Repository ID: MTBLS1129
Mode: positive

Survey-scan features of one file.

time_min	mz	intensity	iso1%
0.39	417.240	4.6e3	-
0.40	125.068	3.5e4	-
0.40	247.041	3.4e4	-
0.40	188.125	2.9e4	17
0.40	112.047	2.7e4	-
0.40	170.071	2.3e4	-
0.40	228.078	2.3e4	-
0.40	314.083	2.1e4	-
0.40	176.124	2.1e4	7
0.40	484.115	2.0e4	20
0.40	345.210	1.9e4	25
0.40	277.100	1.7e4	-
0.40	327.064	1.5e4	-
0.40	330.058	1.5e4	-
0.40	361.185	1.5e4	-
0.40	139.083	1.4e4	-
0.40	346.039	1.4e4	-
0.40	272.169	1.4e4	-
0.40	324.056	1.0e4	-
0.40	136.057	9.5e3	-
0.40	362.008	9.2e3	-
0.40	111.053	8.7e3	-
0.40	375.220	8.6e3	-
0.40	867.236	8.6e3	-
0.40	428.286	8.1e3	-
0.40	357.223	7.3e3	-
0.40	88.019	6.6e3	-
0.40	194.045	5.2e3	-
0.40	303.201	5.2e3	-
0.40	317.188	5.1e3	-
0.40	306.127	4.9e3	-
0.40	275.933	4.8e3	-
0.40	506.097	4.8e3	-
0.40	174.145	9.8e3	-
0.40	172.129	9.1e3	-
0.40	186.108	8.4e3	-
0.40	405.204	7.2e3	-
0.41	204.379	5.7e3	-
0.41	263.012	5.6e3	-
0.41	279.092	7.5e3	-
0.41	191.970	6.8e3	-
0.42	296.063	1.9e4	-
0.42	147.109	5.9e3	-
0.42	265.020	1.9e4	-
0.42	156.074	1.2e4	-
0.42	292.195	5.2e3	19
0.43	136.929	2.8e4	-
0.43	280.088	9.1e3	-
0.43	193.927	8.9e3	-
0.43	254.004	4.8e3	-
0.44	161.977	1.0e4	-
0.44	130.523	6.9e3	-
0.44	249.042	4.6e3	-
0.45	218.148	7.4e3	-
0.46	195.965	2.1e4	-
0.46	169.033	7.4e3	-
0.47	270.949	9.3e3	-
0.47	139.528	6.4e3	-
0.47	223.959	5.0e3	-
0.47	179.986	4.9e3	-
0.47	218.980	1.4e4	-
0.47	270.952	1.0e4	-
0.47	154.987	5.0e3	-
0.48	232.010	6.2e3	-
0.48	172.973	7.7e3	-
0.48	316.988	5.1e3	-
0.49	113.960	2.2e4	-
0.49	156.039	1.0e4	-
0.49	123.037	5.9e3	-
0.50	141.955	2.6e4	-
0.50	236.070	1.7e4	-
0.51	160.983	4.9e3	-
0.51	128.947	1.8e4	-
0.51	130.963	8.7e3	-
0.51	140.065	5.6e3	-
0.52	110.006	2.4e4	-
0.52	159.966	6.7e3	-
0.52	198.183	3.7e4	-
0.52	88.950	3.2e4	-
0.52	77.036	2.0e4	-
0.52	88.019	1.5e4	-
0.53	125.069	2.7e4	-
0.53	202.037	1.5e4	-
0.53	434.118	1.0e4	39
0.53	189.073	5.6e3	-
0.54	259.134	1.3e4	-
0.54	196.986	8.2e3	-
0.54	851.260	4.8e3	-
0.54	116.070	4.7e3	-
0.54	113.035	3.1e4	-
0.54	327.066	2.3e4	11
0.54	186.112	1.6e4	-
0.54	361.182	1.2e4	19
0.54	484.115	1.2e4	23
0.54	517.259	8.1e3	-
0.54	346.039	8.0e3	-
0.54	515.140	7.3e3	-
0.54	362.008	6.3e3	-
0.55	192.160	3.6e4	8
0.55	248.062	1.6e4	-
